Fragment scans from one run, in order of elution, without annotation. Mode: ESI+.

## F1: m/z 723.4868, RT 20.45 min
184.0716, 3
189.0846, 4
216.9213, 3
288.9210, 2
359.2562, 3
397.0898, 2
434.3296, 2
454.8442, 2
706.4842, 4
723.4856, 100

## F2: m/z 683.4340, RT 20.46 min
226.9492, 2
227.1982, 2
243.2097, 2
253.1029, 1
347.9673, 1
429.0842, 1
475.3080, 1
597.3153, 1
615.3733, 2
683.4332, 100

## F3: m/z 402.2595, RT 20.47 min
80.9482, 12
187.0744, 9
238.1299, 8
241.7846, 5
254.1856, 14
309.8790, 10
331.2686, 6
347.1844, 6
371.2494, 10
402.2590, 100

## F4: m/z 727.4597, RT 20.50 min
184.0712, 4
189.1454, 3
263.2042, 3
317.1668, 2
467.4046, 2
610.1622, 2
705.0803, 2
705.7645, 3
709.5497, 2
727.4601, 100

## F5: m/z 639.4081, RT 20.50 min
135.1019, 3
157.1205, 3
272.1770, 3
372.2225, 3
378.2559, 2
380.2440, 3
523.3198, 2
571.3574, 2
578.5315, 2
639.4070, 100

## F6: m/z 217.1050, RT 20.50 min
80.9468, 96
90.9753, 19
100.9883, 14
134.0935, 49
144.9084, 55
144.9561, 5
200.1644, 53
200.2050, 4
217.1049, 100

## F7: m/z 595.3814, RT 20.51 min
180.0867, 6
243.1187, 4
271.1532, 4
272.2009, 4
325.0945, 4
397.2736, 6
479.3335, 4
509.2611, 4
568.8463, 6
595.3797, 100

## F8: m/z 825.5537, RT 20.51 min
184.0733, 3
190.1282, 3
202.0785, 3
352.8890, 3
384.0897, 3
472.0987, 3
609.8793, 3
757.5453, 9
802.8837, 2
825.5535, 100

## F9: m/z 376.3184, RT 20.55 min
106.9500, 3
112.0851, 3
133.1000, 4
166.0834, 4
207.9873, 4
293.1341, 3
295.1952, 6
359.1938, 4
365.8667, 1
376.3183, 100

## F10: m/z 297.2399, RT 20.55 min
74.0969, 39
103.0933, 9
109.0248, 3
149.1903, 5
199.0580, 10
204.0289, 5
241.1368, 7
263.1269, 12
270.2350, 5
297.2410, 100

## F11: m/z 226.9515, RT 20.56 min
71.0844, 14
90.9769, 100
91.0296, 4
130.1582, 8
167.0177, 8
172.1152, 12

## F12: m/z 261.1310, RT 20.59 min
70.0640, 5
70.0814, 1
82.9436, 4
86.1223, 1
90.9769, 3
185.0951, 2
187.9112, 1
226.2716, 1
228.8390, 2
261.1299, 100

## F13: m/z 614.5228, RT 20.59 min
74.0592, 3
86.1032, 2
113.0809, 2
209.1884, 2
294.2046, 2
333.2142, 2
416.2711, 2
583.3600, 1
595.3538, 5
614.5230, 100

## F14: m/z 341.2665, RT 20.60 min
80.9464, 8
98.9722, 3
123.0791, 2
129.0767, 2
133.1003, 7
215.0648, 3
240.2327, 13
242.1443, 8
283.9078, 2
341.2657, 100

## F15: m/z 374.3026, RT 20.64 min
90.9771, 20
107.0836, 7
164.0762, 8
227.2114, 5
239.1246, 3
245.8140, 5
258.1782, 2
319.1689, 6
343.2224, 4
374.3030, 100

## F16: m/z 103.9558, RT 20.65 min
60.0810, 100
70.9578, 4
77.0371, 15

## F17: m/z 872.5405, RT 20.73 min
621.4839, 5
745.4766, 9
804.5506, 100
805.5549, 56
806.5616, 11
872.5430, 21

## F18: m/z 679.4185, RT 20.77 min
87.0451, 1
146.9804, 2
150.1012, 2
222.0838, 2
277.1378, 1
326.2692, 1
375.2126, 2
408.9114, 1
581.3335, 2
679.4178, 100

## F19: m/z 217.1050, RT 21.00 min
76.0482, 100
76.0739, 8
76.0964, 5
80.9491, 5
84.0426, 68
106.0713, 27
107.0577, 12
108.1437, 16
162.1288, 38
187.2320, 10

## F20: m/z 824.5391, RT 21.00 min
86.0970, 5
448.8645, 4
499.2079, 5
573.4867, 5
697.4818, 8
756.5503, 100
757.5549, 44
758.5650, 12
824.5374, 39

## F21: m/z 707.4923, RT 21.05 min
184.0730, 4
255.2276, 4
260.1748, 4
491.3006, 3
494.9071, 3
509.3981, 3
550.3395, 3
556.2350, 5
673.0991, 3
707.4910, 100

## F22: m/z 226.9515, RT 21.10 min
67.0532, 7
71.0496, 5
71.0848, 9
72.0430, 13
90.9762, 100
91.9795, 13
95.0844, 19
102.9550, 10
111.0800, 10
193.1211, 8

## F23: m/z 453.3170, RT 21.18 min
80.9484, 7
83.0501, 11
89.0593, 7
231.1354, 7
363.7750, 8
397.1559, 6
408.7843, 6
422.2958, 7
436.4093, 8
453.3146, 100

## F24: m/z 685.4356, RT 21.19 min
87.0451, 5
107.9672, 5
111.1145, 5
133.0838, 4
288.9171, 6
484.3545, 5
619.4448, 6
657.5162, 6
669.9056, 5
685.4346, 100

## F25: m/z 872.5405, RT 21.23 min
621.4830, 6
745.4780, 8
746.4856, 4
804.5513, 100
805.5538, 62
806.5543, 10
872.5358, 20

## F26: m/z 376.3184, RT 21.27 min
89.0603, 24
90.9764, 19
121.0628, 5
173.0405, 6
174.0914, 8
245.8758, 10
292.8409, 8
305.1581, 13
344.2245, 5
376.3191, 100

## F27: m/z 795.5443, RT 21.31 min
60.0805, 5
184.0748, 11
209.0585, 5
471.3034, 3
523.4660, 3
543.3639, 3
669.4366, 3
728.5198, 3
750.7876, 4
795.5438, 100

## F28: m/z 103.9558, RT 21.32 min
60.0810, 100
62.9268, 15
88.9375, 22

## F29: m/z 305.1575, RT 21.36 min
91.0163, 1
97.1026, 1
114.0908, 1
122.9862, 2
129.0162, 1
146.9122, 4
177.1001, 1
249.1880, 2
264.1867, 2
305.1574, 100

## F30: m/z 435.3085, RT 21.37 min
90.9753, 8
113.0614, 4
140.1429, 3
220.9317, 3
239.0866, 2
242.1333, 4
259.7953, 3
272.8561, 2
300.1961, 2
435.3070, 100

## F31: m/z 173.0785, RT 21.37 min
61.0269, 5
70.0655, 89
96.0775, 26
100.1322, 7
146.0831, 100
159.1007, 53

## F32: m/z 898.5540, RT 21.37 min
226.9491, 8
411.2821, 8
640.3663, 10
679.3655, 8
771.5021, 11
830.5659, 100
831.5710, 52
832.5786, 39
833.5737, 11
898.5469, 20

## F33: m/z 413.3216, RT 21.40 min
64.0159, 5
171.0042, 19
189.0147, 6
295.1930, 5
301.1392, 14
338.2823, 10
339.2810, 9
353.2310, 6
357.1476, 6
413.3192, 100

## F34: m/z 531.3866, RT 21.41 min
129.9870, 5
180.0587, 6
217.1175, 6
253.0976, 7
262.1434, 6
305.2476, 5
357.1465, 12
435.3319, 6
501.3510, 4
531.3863, 100

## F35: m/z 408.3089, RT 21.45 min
81.0186, 100
94.0266, 35
108.0421, 9
136.0724, 11
150.0891, 12
164.1044, 9
178.1201, 13
206.1522, 11
250.1781, 50
266.1729, 13

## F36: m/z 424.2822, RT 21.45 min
71.0484, 11
90.9762, 23
96.9913, 26
175.0399, 12
266.1466, 9
343.1945, 9
353.2633, 12
357.1460, 100
358.1501, 32
359.1426, 10

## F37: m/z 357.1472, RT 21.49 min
90.9761, 10
91.0530, 10
174.0994, 6
176.9219, 12
220.9309, 6
282.2805, 6
316.2998, 8
318.1113, 18
338.3405, 7
357.1462, 100

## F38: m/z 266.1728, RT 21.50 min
222.0910, 100
222.1781, 7
266.1702, 73

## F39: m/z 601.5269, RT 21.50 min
93.0301, 7
115.1084, 4
170.0889, 4
208.0969, 5
285.2614, 4
313.2113, 4
327.2455, 5
333.1874, 4
340.9326, 4
601.5262, 100

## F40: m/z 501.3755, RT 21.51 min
67.0516, 5
90.9756, 4
228.9569, 3
272.9067, 3
331.1181, 4
371.2149, 3
375.1171, 6
384.1809, 3
427.2202, 3
501.3752, 100

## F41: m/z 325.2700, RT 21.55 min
60.0798, 73
87.1016, 100
90.9755, 60
92.0564, 84
156.0654, 44
284.2238, 48
293.1682, 39
310.3148, 70
313.1258, 47
325.2668, 92

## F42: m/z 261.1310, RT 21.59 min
79.0529, 9
81.0186, 5
90.9732, 3
113.0957, 6
115.0417, 1
130.9895, 1
200.1992, 6
204.1214, 7
235.2293, 7
261.1304, 100

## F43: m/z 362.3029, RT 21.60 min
69.0683, 13
79.0529, 30
89.0598, 11
90.9763, 100
136.0606, 15
151.0919, 13
176.9156, 14
250.7870, 16
307.2743, 14
321.1498, 16

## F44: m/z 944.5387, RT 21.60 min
146.9810, 13
693.4886, 8
786.0608, 9
817.4767, 10
876.5484, 100
877.5507, 84
878.5648, 22
908.7020, 19
922.6318, 10
944.5432, 50

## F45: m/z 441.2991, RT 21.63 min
89.0598, 6
97.0658, 6
97.1023, 6
117.0483, 4
138.1349, 4
171.0058, 4
188.1309, 4
275.0941, 4
315.1550, 10
441.2979, 100

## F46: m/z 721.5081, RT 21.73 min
60.0810, 16
113.0597, 3
162.0620, 3
335.1439, 2
540.4738, 2
553.1593, 2
578.5245, 2
579.3086, 2
664.4635, 9
721.5059, 100

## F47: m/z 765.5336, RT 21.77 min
60.0812, 4
73.0634, 6
215.1166, 6
384.1911, 3
426.1319, 3
427.1339, 3
580.3524, 3
627.5367, 5
757.9454, 3
765.5323, 100

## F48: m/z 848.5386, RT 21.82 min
86.0967, 4
146.9811, 7
721.4797, 4
780.5502, 100
781.5528, 58
782.5642, 78
783.5676, 27
848.5397, 28

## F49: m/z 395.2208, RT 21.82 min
71.0858, 38
98.9615, 49
127.0038, 43
156.9778, 48
160.9906, 39
170.9953, 53
172.9880, 46
173.0118, 61
313.1655, 100
315.1622, 48

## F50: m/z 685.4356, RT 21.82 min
60.0809, 6
71.0855, 5
143.1036, 8
159.1375, 7
176.1164, 5
431.2730, 5
483.1726, 7
588.4280, 5
619.2971, 6
685.4365, 100

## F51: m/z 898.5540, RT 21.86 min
771.4914, 8
830.5663, 100
831.5690, 58
832.5731, 16
898.5515, 26

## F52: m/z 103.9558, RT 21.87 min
62.9296, 100
62.9572, 4
71.6201, 49
78.1103, 11

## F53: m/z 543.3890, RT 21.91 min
72.0810, 4
81.0299, 7
86.0944, 5
90.0642, 6
101.0594, 3
253.2131, 3
395.2820, 3
465.3296, 3
511.3777, 4
543.3883, 100

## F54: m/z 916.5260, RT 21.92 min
86.0956, 11
780.5524, 100
781.5546, 45
782.5638, 93
783.5653, 33
831.5653, 10
848.5389, 11
849.5428, 17
850.5496, 21
851.5489, 14

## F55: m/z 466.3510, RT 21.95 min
89.0584, 20
93.0684, 17
126.0912, 17
236.1664, 17
283.1714, 13
339.1743, 10
373.2519, 11
409.2041, 8
448.4167, 7
466.3526, 100

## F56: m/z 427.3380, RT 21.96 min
82.9434, 9
90.9770, 41
107.0837, 15
109.1049, 8
158.9645, 15
171.0054, 14
301.1381, 4
317.1360, 5
360.1504, 15
427.3387, 100

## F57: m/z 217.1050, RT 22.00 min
81.0529, 2
106.0864, 26
106.1332, 2
148.9711, 8
194.8832, 4
207.2122, 4
217.1035, 100

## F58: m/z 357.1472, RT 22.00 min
80.9474, 46
90.9763, 68
117.0718, 31
164.8693, 49
169.0115, 71
185.1295, 30
191.1463, 13
220.9381, 44
253.1426, 24
357.1456, 100

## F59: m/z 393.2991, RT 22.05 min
83.0477, 100
86.0961, 76
90.9743, 50
150.0890, 39
182.1622, 56
187.0249, 46
290.2467, 44
306.2196, 37
313.1645, 73
343.1936, 59

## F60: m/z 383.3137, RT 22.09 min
88.0153, 6
93.0713, 7
97.0289, 8
159.0811, 8
170.1156, 13
174.9864, 7
237.0162, 6
321.3088, 11
343.1268, 6
383.3094, 100

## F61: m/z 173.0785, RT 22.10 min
121.9407, 14
146.0824, 100
146.1329, 7
146.1530, 5
167.9567, 5

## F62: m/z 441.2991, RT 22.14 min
72.0876, 8
90.9778, 5
123.0379, 7
147.1152, 5
238.9051, 6
282.8255, 5
337.2854, 12
366.2871, 8
405.2787, 5
441.3035, 100

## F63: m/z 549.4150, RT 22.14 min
83.0838, 9
85.1011, 7
129.0904, 12
188.1019, 7
251.1961, 12
362.2797, 6
377.2647, 7
405.2924, 7
538.1346, 13
549.4125, 100

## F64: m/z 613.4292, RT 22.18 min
85.0646, 4
90.0648, 5
133.0853, 4
169.0462, 3
249.1668, 3
279.1890, 5
336.0620, 4
529.2894, 4
577.3847, 4
613.4279, 100

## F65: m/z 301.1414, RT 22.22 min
71.0847, 73
71.1034, 12
80.9481, 100
91.0530, 38
96.0767, 15
137.0952, 23
171.1153, 22
186.9094, 43
221.8785, 28
301.1380, 10

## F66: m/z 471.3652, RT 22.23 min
64.9768, 6
85.9981, 4
90.9742, 3
116.0521, 4
133.0844, 4
207.0986, 2
245.8071, 2
343.2200, 1
350.8141, 2
471.3650, 100

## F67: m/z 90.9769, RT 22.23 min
65.2806, 83
67.5904, 63
85.9306, 100
85.9606, 14

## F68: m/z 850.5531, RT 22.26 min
723.4902, 6
724.4925, 4
782.5653, 100
783.5696, 39
784.5712, 12
850.5537, 17

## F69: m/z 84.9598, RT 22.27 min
63.9853, 100
64.0073, 10
71.0742, 82
76.9740, 19

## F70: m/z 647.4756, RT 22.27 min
60.0806, 7
115.0736, 3
158.9621, 3
209.1451, 3
293.1753, 3
308.8885, 5
355.2814, 3
432.3593, 5
548.2930, 4
647.4716, 100

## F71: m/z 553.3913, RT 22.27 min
71.0839, 8
89.0599, 25
124.0509, 7
133.0858, 25
313.1794, 75
314.1818, 16
321.2413, 8
327.1997, 8
537.4349, 6
553.3878, 100

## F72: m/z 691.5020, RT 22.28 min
79.0154, 8
216.9197, 4
221.1423, 5
226.9501, 5
306.8946, 4
499.7222, 5
526.7866, 5
534.3877, 8
548.6500, 6
691.4953, 100

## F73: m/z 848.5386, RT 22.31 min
226.9510, 7
780.5507, 47
781.5503, 20
782.5643, 100
783.5685, 35
848.5364, 13

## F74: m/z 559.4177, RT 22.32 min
69.0697, 2
81.0682, 3
226.9489, 2
263.1199, 3
288.9232, 4
349.2339, 3
399.1259, 3
513.2407, 2
513.3170, 2
559.4173, 100

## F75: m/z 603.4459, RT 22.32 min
117.0897, 3
207.0955, 3
216.9186, 3
333.9439, 2
392.7882, 3
433.2859, 2
447.4167, 3
449.3532, 2
569.8796, 2
603.4439, 100

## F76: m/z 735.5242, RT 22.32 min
74.0930, 5
302.1252, 4
375.2837, 7
401.1730, 7
424.9000, 7
577.3250, 4
594.3253, 4
660.6970, 4
661.5192, 4
735.5234, 100

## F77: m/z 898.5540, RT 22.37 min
226.9516, 8
647.4978, 8
649.5209, 16
772.4961, 6
796.3298, 8
830.5652, 100
831.5728, 57
832.5759, 53
833.5857, 15
898.5487, 40

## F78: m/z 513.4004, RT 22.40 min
96.0911, 47
135.1151, 59
139.0387, 37
176.9217, 45
279.8206, 40
327.2540, 44
355.2827, 100
397.3060, 44
404.1986, 39
443.3496, 75

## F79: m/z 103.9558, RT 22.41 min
60.0807, 100
60.1046, 8
60.1136, 9
96.1440, 15

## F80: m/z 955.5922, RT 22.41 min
81.0678, 8
751.6740, 4
772.8715, 3
782.5568, 5
785.9847, 4
821.5132, 3
848.7642, 4
889.6832, 7
890.9267, 4
955.5890, 100

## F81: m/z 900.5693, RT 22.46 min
146.9798, 5
678.1693, 5
773.5052, 10
832.5807, 100
833.5834, 73
834.5847, 27
900.5717, 28

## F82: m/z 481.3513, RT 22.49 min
125.0582, 2
129.9850, 6
165.1286, 6
243.1565, 3
290.0413, 3
365.2770, 4
441.2910, 2
441.7972, 8
451.8010, 3
481.3487, 100

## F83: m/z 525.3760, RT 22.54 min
90.9764, 7
259.1487, 7
300.2893, 7
357.1467, 7
365.2368, 9
369.8429, 7
406.7842, 6
427.2965, 6
453.7817, 11
525.3783, 100

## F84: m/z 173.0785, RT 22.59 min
80.0034, 6
90.9488, 96
90.9674, 14
92.9490, 85
98.9620, 82
144.9838, 100
160.1026, 83

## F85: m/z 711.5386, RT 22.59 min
117.0894, 9
126.9754, 9
173.1337, 12
409.2479, 14
529.4740, 12
652.4648, 29
653.4738, 10
678.9354, 9
686.3560, 15
711.5386, 100

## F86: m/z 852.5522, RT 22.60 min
104.1085, 16
226.9468, 11
469.2554, 12
505.3454, 10
527.3278, 13
669.4914, 32
784.5655, 11
806.5671, 15
807.4634, 11
852.5501, 100

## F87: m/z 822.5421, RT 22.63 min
162.9561, 7
219.2062, 9
243.9277, 8
281.2502, 7
351.1754, 12
421.2929, 7
623.3206, 7
763.4720, 45
819.6616, 8
822.5435, 100

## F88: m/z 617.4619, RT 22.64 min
88.0750, 15
177.0867, 5
239.0463, 6
321.9186, 18
365.7053, 8
423.9020, 7
532.4728, 7
551.8607, 6
582.8594, 6
617.4600, 100

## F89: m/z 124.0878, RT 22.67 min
84.9594, 100
85.0405, 4
98.9600, 10

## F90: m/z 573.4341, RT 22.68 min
99.0799, 9
219.1595, 6
220.9276, 4
281.2439, 6
295.1096, 5
384.3165, 6
531.1166, 4
544.3786, 5
554.0237, 12
573.4344, 100

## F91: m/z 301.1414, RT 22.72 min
87.0088, 24
90.0647, 100
96.9188, 68
133.8718, 70
136.0524, 72
147.1157, 35
171.8899, 75
211.0251, 61
284.2190, 68
301.1422, 68

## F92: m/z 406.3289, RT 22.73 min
60.0415, 95
80.9476, 100
81.0686, 94
112.9005, 49
122.0573, 42
198.9393, 34
302.2884, 74
307.2455, 55
360.3226, 78
361.3280, 45

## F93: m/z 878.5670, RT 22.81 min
433.8060, 17
530.8688, 19
670.6370, 7
695.5002, 20
700.0639, 17
751.5020, 9
812.5391, 6
819.4879, 25
832.5688, 21
878.5700, 100

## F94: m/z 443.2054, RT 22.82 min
80.9486, 19
82.9441, 12
109.0635, 12
142.9373, 26
145.1138, 9
158.9643, 17
214.8456, 8
327.3020, 11
384.1624, 14
443.2044, 100

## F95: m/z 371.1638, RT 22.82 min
108.0443, 49
136.9198, 64
154.9668, 74
174.9214, 29
214.8989, 45
251.1571, 100
260.8820, 67
329.1165, 63
335.2146, 25
371.1657, 92

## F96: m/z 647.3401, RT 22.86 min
226.9471, 7
258.1091, 4
308.9127, 6
333.1594, 7
380.8181, 4
463.7870, 5
503.3327, 7
506.8525, 4
573.3270, 4
647.3412, 100

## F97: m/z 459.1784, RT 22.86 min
80.9488, 99
233.1450, 87
286.1268, 64
357.2227, 54
369.7108, 38
377.1508, 31
379.1551, 53
381.7898, 46
419.5089, 29
459.1743, 100

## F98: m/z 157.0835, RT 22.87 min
60.9577, 7
72.9385, 27
73.0225, 39
73.9277, 12
76.9951, 19
87.9403, 24
115.0144, 25
116.9738, 100
134.9386, 7
147.1213, 9

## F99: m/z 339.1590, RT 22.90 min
141.9934, 13
142.9372, 23
162.9197, 37
165.0613, 9
192.9402, 15
281.7913, 27
284.1349, 28
300.8401, 28
309.1704, 10
339.1578, 100

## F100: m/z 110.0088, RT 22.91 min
70.9786, 100
78.0411, 61
78.0734, 5
78.9930, 81
82.0395, 66

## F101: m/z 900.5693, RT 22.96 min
80.9465, 27
721.5699, 22
730.5434, 16
733.5295, 26
764.6694, 18
774.5168, 15
832.5807, 100
833.5845, 53
854.6553, 22
857.1808, 15

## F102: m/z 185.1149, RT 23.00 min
84.9436, 38
84.9598, 24
86.9535, 23
96.9608, 100
98.9594, 60
99.9651, 28
100.9614, 34
101.9633, 34
130.1581, 59
140.9180, 40

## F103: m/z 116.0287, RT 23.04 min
60.9879, 56
71.9290, 84
71.9539, 9
72.9863, 89
75.0567, 100
80.0483, 83
80.0787, 4
88.0138, 64
88.0537, 7

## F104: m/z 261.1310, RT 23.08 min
74.9321, 10
84.9575, 9
136.0619, 18
151.9236, 14
157.8796, 6
188.8980, 9
196.8777, 15
221.8918, 12
239.1071, 6
261.1313, 100

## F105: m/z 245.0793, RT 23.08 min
60.0803, 22
84.9613, 78
97.1333, 20
113.9085, 43
126.0524, 30
157.8957, 74
185.8369, 85
185.8889, 54
186.0541, 36
188.9045, 100

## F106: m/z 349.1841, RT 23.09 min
80.9465, 23
98.9601, 18
214.8149, 6
223.8574, 12
235.8713, 8
246.8295, 12
325.6751, 3
337.8336, 10
344.9789, 3
349.1792, 100

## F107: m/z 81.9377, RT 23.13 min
61.9278, 5
81.9364, 100

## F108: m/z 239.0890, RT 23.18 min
93.9719, 100
118.9141, 60
133.9140, 94
135.8706, 67
136.0587, 98
172.8659, 81
188.9363, 86
196.9172, 69
213.0995, 41
231.8601, 48

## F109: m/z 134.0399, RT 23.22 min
60.9861, 78
62.9811, 41
63.0026, 49
66.9878, 79
72.9378, 42
75.0064, 20
76.9965, 36
88.0125, 100
104.0054, 34
119.0357, 31

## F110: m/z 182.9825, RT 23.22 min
72.9374, 18
84.9451, 14
84.9582, 19
85.9436, 17
86.9769, 15
96.9614, 100
97.9450, 15
97.9707, 67
98.9737, 21
99.9693, 27

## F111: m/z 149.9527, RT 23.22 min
64.9316, 45
66.0191, 100
67.0157, 41
69.9813, 50
72.9376, 50
82.9440, 64
88.0144, 27
108.9087, 30
111.1346, 8
111.9459, 34

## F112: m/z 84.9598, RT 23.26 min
60.9300, 27
84.9579, 100

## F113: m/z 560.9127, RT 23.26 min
116.9524, 30
133.9215, 100
407.4857, 18
435.2198, 40
449.2353, 23
452.0746, 66
478.7086, 79
500.7338, 17
531.6910, 52
545.0859, 73

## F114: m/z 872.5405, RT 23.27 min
429.0317, 44
751.9833, 37
757.7035, 48
770.7185, 60
787.4995, 37
796.0033, 29
801.5261, 100
810.9338, 52
836.8066, 61
855.4527, 28

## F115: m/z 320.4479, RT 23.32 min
97.9686, 41
118.9396, 100
136.0584, 55
189.8412, 48
236.8504, 53
241.8320, 99
249.8487, 41
250.8164, 57
286.7892, 77
312.8288, 40

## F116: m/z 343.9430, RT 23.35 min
135.0529, 28
136.0613, 100
137.0639, 65
177.0648, 13
185.8896, 28
197.8573, 42
206.8216, 11
252.8632, 30
279.8019, 18
308.0721, 21

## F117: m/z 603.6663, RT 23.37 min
85.0272, 59
177.0643, 100
309.6756, 24
386.6694, 31
455.8504, 58
457.9165, 54
503.0502, 73
516.2871, 53
537.2665, 52
573.6351, 27

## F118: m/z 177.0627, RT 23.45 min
60.9863, 40
98.9525, 28
108.0461, 37
118.8993, 20
118.9200, 88
120.9540, 24
136.9286, 100
138.9645, 68
148.0606, 40
149.0692, 18

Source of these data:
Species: Homo sapiens
Instrument: 6540 Q-TOF LC/MS
Material: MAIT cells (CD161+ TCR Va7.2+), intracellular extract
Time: 16 h
Treatment: IL-12/IL-18 cytokines
Data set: Metabolomics Workbench ST001653 - GNPS Mucosal-Associated-Invariant-T (MAIT) cells stimulated with IL-12/IL-12, anti-CD3/CD28 or both for 16 hours
Repository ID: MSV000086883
